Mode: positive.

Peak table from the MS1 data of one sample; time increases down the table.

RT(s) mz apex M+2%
932 102.126 1.8e1 -
932 554.570 5.3e1 -
932 644.620 3.8e1 -
932 241.889 2.1e1 -
932 481.311 1.0e1 -
933 534.509 5.4e1 -
933 628.584 3.4e1 -
933 649.653 3.1e1 -
933 631.604 2.1e1 -
933 541.210 2.0e1 -
933 385.289 1.0e1 -
933 551.533 3.6e1 -
933 645.613 2.2e1 -
933 314.280 1.4e1 -
933 454.458 1.2e1 -
934 507.273 5.1e1 -
934 648.642 4.1e1 -
934 658.632 3.6e1 -
934 117.965 2.3e1 -
934 569.604 2.1e1 -
934 702.698 1.8e1 -
934 624.643 4.4e1 -
934 678.693 3.6e1 -
934 146.981 3.3e1 -
934 600.551 3.0e1 -
934 778.538 1.5e1 -
935 596.616 5.1e1 -
935 660.648 5.1e1 -
935 549.522 3.1e1 -
935 482.463 3.1e1 -
935 601.553 3.0e1 -
935 674.660 3.0e1 -
935 100.960 2.4e1 -
935 480.456 2.2e1 -
935 568.587 4.3e1 -
935 186.985 4.1e1 -
935 593.593 4.0e1 -
935 223.991 3.6e1 -
935 512.517 3.2e1 -
935 537.530 3.2e1 -
935 575.549 2.4e1 -
935 657.606 2.4e1 -
935 380.342 1.7e1 -
935 492.472 1.6e1 -
936 676.671 4.4e1 -
936 632.609 4.3e1 -
936 539.544 3.6e1 -
936 672.640 2.8e1 -
936 561.528 2.4e1 -
936 712.658 2.3e1 -
936 510.501 4.2e1 -
936 621.617 3.1e1 -
936 547.495 2.7e1 -
936 656.628 2.7e1 -
936 138.981 2.5e1 -
936 677.683 2.0e1 -
936 684.633 1.9e1 -
936 102.510 1.7e1 -
936 746.726 1.1e1 -
937 548.524 5.6e1 -
937 520.494 4.5e1 -
937 692.696 2.8e1 -
937 663.651 2.2e1 -
937 598.638 1.8e1 -
937 340.350 1.7e1 -
938 636.640 5.0e1 -
938 537.522 4.0e1 -
938 245.888 3.9e1 -
938 533.485 2.1e1 -
938 313.272 4.8e1 -
938 508.487 4.4e1 -
938 563.543 3.1e1 -
938 677.652 2.0e1 -
938 286.913 1.9e1 -
938 500.519 1.8e1 -
938 102.131 1.5e1 -
938 724.697 1.0e1 -
939 702.711 2.2e1 -
939 241.891 1.5e1 -
939 149.026 8.1e0 -
939 526.543 4.1e1 -
939 579.579 3.8e1 -
939 649.644 3.1e1 -
939 637.393 1.8e1 -
939 492.461 1.8e1 -
939 167.991 1.1e1 -
940 186.987 4.2e1 -
940 567.567 3.9e1 -
940 546.503 3.5e1 -
940 603.576 3.3e1 -
940 506.470 2.6e1 -
940 643.605 2.4e1 -
940 742.721 1.5e1 -
940 632.618 5.6e1 -
940 646.633 5.6e1 -
940 223.991 3.7e1 -
940 623.626 3.5e1 -
940 146.984 3.3e1 -
940 558.511 2.3e1 -
940 110.020 1.7e1 -
941 664.678 4.2e1 -
941 678.676 4.1e1 -
941 385.348 4.0e1 -
941 115.966 3.5e1 -
941 532.496 3.3e1 -
941 589.553 3.2e1 -
941 470.477 1.9e1 -
941 137.965 1.0e1 -
941 618.601 5.2e1 -
941 313.281 4.6e1 -
941 609.627 3.6e1 -
941 581.578 3.5e1 -
941 595.601 3.5e1 -
941 652.678 3.4e1 -
941 523.509 3.2e1 -
941 663.668 2.4e1 -
941 484.398 2.2e1 -
941 456.465 1.5e1 -
941 716.198 9.1e0 -
942 407.338 5.4e1 -
942 182.967 5.3e1 -
942 609.614 4.5e1 -
942 498.509 4.3e1 -
942 629.591 2.5e1 -
942 555.573 2.3e1 -
942 486.276 1.4e1 -
942 685.639 1.4e1 -
942 497.497 1.4e1 -
942 714.709 1.3e1 -
942 124.094 1.2e1 -
942 156.991 1.1e1 -
942 560.527 5.4e1 -
942 650.662 4.6e1 -
942 624.631 4.6e1 -
942 638.655 4.2e1 -
942 675.658 2.6e1 -
942 612.653 2.4e1 -
942 927.255 2.3e1 -
942 401.290 2.0e1 -
942 102.126 1.4e1 -
943 582.603 5.1e1 -
943 656.612 3.9e1 -
943 662.668 3.8e1 -
943 686.667 2.7e1 -
943 573.505 2.6e1 -
943 507.467 1.8e1 -
943 100.964 1.7e1 -
943 113.520 8.1e0 -
943 577.549 4.6e1 -
943 659.614 2.8e1 -
943 716.707 2.4e1 -
943 615.574 2.2e1 -
943 631.593 2.0e1 -
943 413.270 2.0e1 -
943 504.463 1.8e1 -
943 770.749 1.0e1 -
944 561.518 2.8e1 -
944 612.549 2.2e1 -
944 447.260 8.1e0 -
944 510.510 5.1e1 -
944 593.584 3.7e1 -
944 521.493 2.3e1 -
944 114.016 2.2e1 -
944 772.778 8.1e0 -
945 579.570 5.6e1 -
945 553.560 4.5e1 -
945 660.656 4.4e1 -
945 551.539 4.3e1 -
945 619.600 4.2e1 -
945 569.590 3.5e1 -
945 680.684 3.0e1 -
945 115.970 2.8e1 -
945 556.582 2.7e1 -
945 597.624 2.6e1 -
945 138.979 2.5e1 -
945 102.130 1.8e1 -
945 928.269 1.6e1 -
946 933.640 5.2e1 -
946 313.269 5.2e1 -
946 522.508 4.9e1 -
946 644.613 4.2e1 -
946 145.961 3.9e1 -
946 415.293 1.4e1 -
946 565.550 5.7e1 -
946 524.527 5.6e1 -
946 609.610 3.6e1 -
946 223.995 3.4e1 -
946 407.334 2.5e1 -
946 542.587 2.0e1 -
946 443.340 2.0e1 -
946 341.265 1.5e1 -
947 630.607 4.3e1 -
947 512.527 4.1e1 -
947 537.518 3.2e1 -
947 525.518 2.6e1 -
947 643.605 2.4e1 -
947 527.543 1.8e1 -
947 336.313 1.3e1 -
947 634.622 5.9e1 -
947 182.193 3.0e1 -
947 401.302 2.2e1 -
947 165.996 2.1e1 -
947 424.369 1.7e1 -
947 110.020 1.2e1 -
947 871.518 9.1e0 -
948 658.638 4.1e1 -
948 506.475 3.4e1 -
948 245.882 2.9e1 -
948 354.199 2.8e1 -
948 549.519 3.9e1 -
948 704.698 2.7e1 -
948 612.543 2.2e1 -
948 639.667 2.2e1 -
948 707.692 1.3e1 -
949 141.987 5.8e1 -
949 115.967 2.4e1 -
949 396.229 2.3e1 -
949 637.400 2.3e1 -
949 676.676 4.8e1 -
949 577.554 4.2e1 -
949 603.554 2.9e1 -
949 486.265 2.7e1 -
949 934.659 2.3e1 -
949 671.630 1.9e1 -
949 514.547 1.9e1 -
950 510.505 5.2e1 -
950 638.662 4.9e1 -
950 607.604 4.4e1 -
950 621.621 3.9e1 -
950 507.272 3.7e1 -
950 656.610 3.6e1 -
950 539.543 3.3e1 -
950 498.492 2.9e1 -
950 684.621 2.4e1 -
950 493.455 1.6e1 -
950 593.575 5.1e1 -
950 560.522 4.6e1 -
950 600.551 4.0e1 -
950 623.623 3.9e1 -
950 507.476 1.6e1 -
950 928.252 1.3e1 -
951 630.599 4.7e1 -
951 644.620 4.3e1 -
951 496.486 3.7e1 -
951 495.325 1.0e1 -
952 186.985 3.2e1 -
952 523.515 3.0e1 -
952 746.758 1.9e1 -
952 486.513 1.6e1 -
952 750.508 8.2e0 -
952 632.621 5.2e1 -
952 565.566 4.6e1 -
952 658.620 4.5e1 -
952 521.488 3.3e1 -
952 655.614 2.2e1 -
952 533.357 1.2e1 -
953 182.968 4.5e1 -
953 585.514 2.0e1 -
953 559.505 1.6e1 -
953 114.019 1.1e1 -
953 563.536 3.7e1 -
953 541.551 3.4e1 -
953 528.549 3.0e1 -
953 464.417 1.6e1 -
953 693.727 1.1e1 -
954 113.020 3.4e1 -
954 100.013 2.6e1 -
954 497.477 2.2e1 -
954 165.995 2.1e1 -
954 424.379 1.9e1 -
954 595.613 4.9e1 -
954 614.557 4.4e1 -
954 600.566 3.4e1 -
954 575.538 3.4e1 -
954 663.652 3.3e1 -
954 357.269 3.3e1 -
954 480.451 2.7e1 -
954 401.291 2.6e1 -
954 138.980 1.4e1 -
955 674.663 5.1e1 -
955 569.588 3.7e1 -
955 651.669 3.7e1 -
955 619.614 3.6e1 -
955 507.278 3.5e1 -
955 645.626 3.2e1 -
955 533.490 2.0e1 -
955 464.407 1.4e1 -
955 577.550 4.4e1 -
955 666.689 3.7e1 -
955 635.620 3.4e1 -
955 680.713 3.0e1 -
955 699.635 2.5e1 -
955 598.650 2.4e1 -
955 399.300 1.7e1 -
955 740.712 1.5e1 -
956 182.965 4.7e1 -
956 626.620 4.6e1 -
956 649.653 4.4e1 -
956 714.692 2.5e1 -
956 544.484 1.8e1 -
956 557.479 1.7e1 -
956 513.556 1.5e1 -
956 105.955 1.3e1 -
956 534.503 5.0e1 -
956 702.680 3.0e1 -
956 518.474 2.3e1 -
956 284.919 2.3e1 -
956 527.550 1.9e1 -
956 627.562 1.9e1 -
956 101.008 1.4e1 -
957 621.615 4.8e1 -
957 690.686 4.2e1 -
957 647.631 3.3e1 -
957 452.419 1.5e1 -
957 688.666 3.8e1 -
957 572.519 3.6e1 -
957 584.516 2.7e1 -
957 671.641 1.7e1 -
958 548.528 4.5e1 -
958 656.608 2.8e1 -
958 567.569 4.2e1 -
958 551.543 4.0e1 -
958 628.582 3.6e1 -
958 223.993 3.3e1 -
958 704.705 2.6e1 -
959 593.589 5.0e1 -
959 522.511 4.9e1 -
959 630.592 4.8e1 -
959 512.513 4.7e1 -
959 678.705 4.0e1 -
959 561.522 3.2e1 -
959 589.562 3.2e1 -
959 521.485 2.6e1 -
959 545.495 2.4e1 -
959 486.501 2.0e1 -
959 453.791 1.6e1 -
959 555.563 3.5e1 -
959 649.637 3.4e1 -
959 482.468 3.3e1 -
959 583.611 2.6e1 -
959 598.634 2.4e1 -
959 514.543 2.3e1 -
959 685.659 2.2e1 -
959 518.469 2.2e1 -
959 557.471 2.0e1 -
959 665.455 1.9e1 -
959 516.461 1.3e1 -
959 530.466 1.3e1 -
960 642.590 4.5e1 -
960 182.196 4.1e1 -
960 612.658 2.2e1 -
960 519.464 1.8e1 -
960 641.575 1.7e1 -
960 591.558 5.0e1 -
960 617.580 4.5e1 -
960 628.592 4.0e1 -
960 587.542 2.6e1 -
960 573.516 2.6e1 -
960 599.535 2.5e1 -
960 142.992 2.3e1 -
960 933.659 1.2e1 -
960 170.099 1.1e1 -
961 591.571 5.7e1 -
961 662.665 5.4e1 -
961 646.622 5.2e1 -
961 603.564 4.8e1 -
961 512.521 3.6e1 -
961 670.629 3.2e1 -
961 698.659 2.6e1 -
961 705.680 2.2e1 -
961 245.882 1.9e1 -
961 499.528 1.0e1 -
961 540.549 5.9e1 -
961 539.529 4.3e1 -
961 140.999 4.2e1 -
961 586.546 2.8e1 -
961 640.677 2.5e1 -
961 293.281 1.4e1 -
962 730.721 1.9e1 -
962 101.511 1.6e1 -
962 489.357 1.1e1 -
962 766.709 1.0e1 -
963 534.510 3.9e1 -
963 664.670 3.8e1 -
963 575.528 3.7e1 -
963 527.532 1.8e1 -
963 165.992 1.8e1 -
963 391.290 1.7e1 -
963 528.411 1.4e1 -
963 488.392 8.4e0 -
963 406.332 4.7e1 -
963 619.604 3.8e1 -
963 690.686 2.9e1 -
963 661.653 2.7e1 -
963 716.195 1.1e1 -
963 494.819 9.7e0 -
964 588.562 5.3e1 -
964 526.541 5.3e1 -
964 732.730 1.8e1 -
964 644.615 4.7e1 -
